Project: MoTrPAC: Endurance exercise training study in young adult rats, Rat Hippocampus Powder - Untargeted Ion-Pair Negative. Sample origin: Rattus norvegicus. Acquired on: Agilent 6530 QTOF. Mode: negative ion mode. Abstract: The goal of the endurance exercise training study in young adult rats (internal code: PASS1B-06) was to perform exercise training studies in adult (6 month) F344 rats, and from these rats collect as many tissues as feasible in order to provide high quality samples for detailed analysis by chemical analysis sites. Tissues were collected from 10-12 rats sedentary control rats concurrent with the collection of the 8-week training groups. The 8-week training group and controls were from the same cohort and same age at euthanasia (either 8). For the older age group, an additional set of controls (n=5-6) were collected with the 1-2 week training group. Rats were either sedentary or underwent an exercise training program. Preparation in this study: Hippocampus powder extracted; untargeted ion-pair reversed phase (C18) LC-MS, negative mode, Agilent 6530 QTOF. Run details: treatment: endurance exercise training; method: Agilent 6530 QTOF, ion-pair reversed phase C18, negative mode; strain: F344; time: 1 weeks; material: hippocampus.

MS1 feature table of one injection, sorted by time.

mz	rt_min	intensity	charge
629.116	7.00	1.6e3	-
889.076	7.00	1.5e3	-
1129.027	7.00	1.5e3	-
1149.064	7.00	1.3e3	-
634.045	7.00	1.3e3	-
925.080	7.00	1.3e3	-
553.045	7.00	1.1e3	-
558.079	7.02	4.9e3	1
560.008	7.02	2.6e3	-
819.999	7.02	2.5e3	-
708.005	7.02	2.4e3	-
1001.070	7.02	2.3e3	1
813.974	7.02	2.2e3	-
490.929	7.02	2.1e3	-
805.979	7.02	2.0e3	-
947.951	7.02	1.5e3	-
692.055	7.02	1.5e3	1
835.959	7.02	1.4e3	-
1143.042	7.02	1.3e3	-
618.887	7.02	1.3e3	-
1053.034	7.02	1.2e3	-
1135.049	7.02	1.1e3	-
484.911	7.03	1.7e3	-
596.900	7.03	1.7e3	-
938.027	7.03	1.4e3	1
804.048	7.03	1.4e3	-
799.962	7.03	1.3e3	-
841.983	7.03	1.3e3	-
953.976	7.03	1.2e3	-
448.017	7.03	1.2e3	-
110.986	7.05	3.3e3	-
244.960	7.05	2.8e3	-
341.004	7.05	1.8e3	-
506.893	7.05	1.6e3	-
933.935	7.05	1.5e3	-
602.930	7.05	1.4e3	-
624.907	7.05	1.3e3	-
222.978	7.05	1.3e3	-
693.984	7.05	1.2e3	-
596.009	7.05	1.1e3	-
78.960	7.07	2.8e3	-
378.934	7.07	1.8e3	-
550.111	7.07	1.7e3	-
496.961	7.08	1.5e3	-
423.025	7.08	1.4e3	-
498.892	7.08	1.3e3	-
608.955	7.08	1.2e3	-
368.153	7.10	1.1e3	-
362.988	7.12	1.9e3	-
474.977	7.12	1.5e3	-
364.916	7.12	1.2e3	-
672.259	7.13	3.4e3	-
991.166	7.13	2.4e3	1
61.989	7.13	2.4e3	-
459.030	7.13	2.1e3	-
369.085	7.13	1.4e3	-
217.003	7.13	1.3e3	-
577.122	7.13	1.2e3	-
1010.211	7.15	4.5e3	-
96.970	7.15	3.2e3	-
914.102	7.15	3.0e3	1
328.937	7.15	2.4e3	-
894.050	7.15	2.3e3	-
178.884	7.15	2.1e3	-
916.037	7.15	1.8e3	-
1032.191	7.15	1.7e3	-
930.055	7.15	1.7e3	-
856.098	7.15	1.6e3	-
812.043	7.15	1.6e3	-
146.046	7.15	1.1e3	-
906.136	7.17	3.9e3	1
1006.151	7.17	2.9e3	-
864.124	7.17	2.3e3	-
818.058	7.17	2.0e3	-
686.089	7.17	1.8e3	-
908.068	7.17	1.5e3	-
963.157	7.18	5.1e3	1
698.079	7.18	4.6e3	1
468.130	7.18	3.8e3	1
982.153	7.18	3.2e3	-
832.102	7.18	2.4e3	-
578.027	7.18	1.9e3	-
962.599	7.18	1.5e3	-
1131.236	7.18	1.3e3	1
831.134	7.18	1.1e3	-
820.090	7.20	1.9e3	1
943.622	7.20	1.5e3	-
1040.040	7.20	1.4e3	-
603.051	7.20	1.4e3	-
638.026	7.22	3.9e3	-
955.971	7.22	3.6e3	1
1012.631	7.22	3.4e3	2
612.070	7.22	3.2e3	2
652.046	7.22	2.4e3	-
951.606	7.22	1.6e3	-
1033.988	7.22	1.6e3	-
408.011	7.22	1.5e3	-
826.106	7.22	1.2e3	-
576.031	7.23	4.2e3	1
601.079	7.23	4.2e3	2
726.098	7.23	3.1e3	-
1064.627	7.23	2.1e3	2
842.072	7.23	1.4e3	-
655.997	7.23	1.3e3	-
954.616	7.25	2.8e3	2
726.042	7.25	2.6e3	1
804.040	7.25	2.1e3	1
766.088	7.25	1.9e3	1
880.032	7.25	1.8e3	-
809.155	7.25	1.4e3	-
1023.622	7.25	1.4e3	-
270.931	7.25	1.2e3	-
720.053	7.27	5.0e3	1
1015.638	7.27	3.8e3	2
952.137	7.27	2.1e3	1
802.022	7.27	2.0e3	-
674.336	7.27	1.8e3	-
802.062	7.27	1.6e3	-
902.092	7.27	1.4e3	1
639.029	7.27	1.1e3	-
1027.126	7.27	1.1e3	-
508.109	7.28	2.0e3	-
1177.160	7.28	1.6e3	-
730.088	7.28	1.3e3	-
1155.182	7.28	1.3e3	2
1023.101	7.30	2.5e3	1
692.113	7.30	1.6e3	-
217.003	7.30	1.4e3	-
823.629	7.30	1.4e3	-
1042.083	7.30	1.3e3	-
346.296	7.30	1.3e3	-
259.023	7.32	4.1e3	-
61.989	7.32	3.8e3	-
1105.112	7.32	2.6e3	1
1029.118	7.32	2.4e3	1
1127.092	7.32	2.2e3	-
629.129	7.32	1.9e3	-
1064.068	7.32	1.6e3	1
566.106	7.33	2.4e3	-
966.093	7.33	2.0e3	-
927.107	7.33	1.5e3	-
344.026	7.33	1.4e3	-
404.048	7.35	3.1e3	-
426.030	7.35	3.0e3	-
519.053	7.35	2.9e3	-
667.079	7.35	2.6e3	1
502.016	7.35	2.2e3	-
407.022	7.35	1.8e3	-
420.017	7.35	1.5e3	-
480.038	7.35	1.4e3	-
358.947	7.35	1.3e3	-
523.994	7.35	1.2e3	-
604.056	7.37	4.0e3	-
508.032	7.37	2.0e3	-
520.998	7.37	1.4e3	-
527.009	7.37	1.3e3	-
949.088	7.37	1.3e3	-
200.953	7.37	1.2e3	-
765.052	7.37	1.1e3	-
588.089	7.37	1.1e3	-
511.015	7.38	1.3e3	-
480.988	7.38	1.2e3	-
445.012	7.42	1.2e3	-
516.954	7.42	1.2e3	-
340.995	7.42	1.1e3	-
173.009	7.45	1.1e3	-
524.985	7.47	1.4e3	-
574.045	7.47	1.3e3	-
512.969	7.47	1.3e3	-
490.993	7.48	1.7e3	-
578.997	7.48	1.3e3	-
536.096	7.48	1.2e3	-
481.009	7.50	2.8e3	-
103.004	7.50	1.9e3	-
552.062	7.50	1.6e3	-
1024.006	7.50	1.5e3	-
459.030	7.51	3.4e3	-
497.006	7.51	2.3e3	-
606.996	7.51	1.6e3	-
580.128	7.51	1.4e3	-
600.977	7.51	1.4e3	-
502.990	7.51	1.4e3	-
229.011	7.53	3.6e3	-
87.009	7.53	1.3e3	-
466.988	7.53	1.2e3	-
465.005	7.53	1.1e3	-
350.109	7.55	2.9e3	-
432.112	7.55	1.2e3	-
141.017	7.56	1.3e3	-
550.114	7.56	1.2e3	-
130.945	7.60	5.1e3	-
214.182	7.60	2.5e3	-
381.010	7.60	1.9e3	-
387.025	7.60	1.2e3	-
221.031	7.61	1.4e3	-
299.006	7.61	1.3e3	-
454.174	7.61	1.3e3	-
1052.948	7.61	1.2e3	-
398.981	7.61	1.2e3	-
372.171	7.61	1.1e3	-
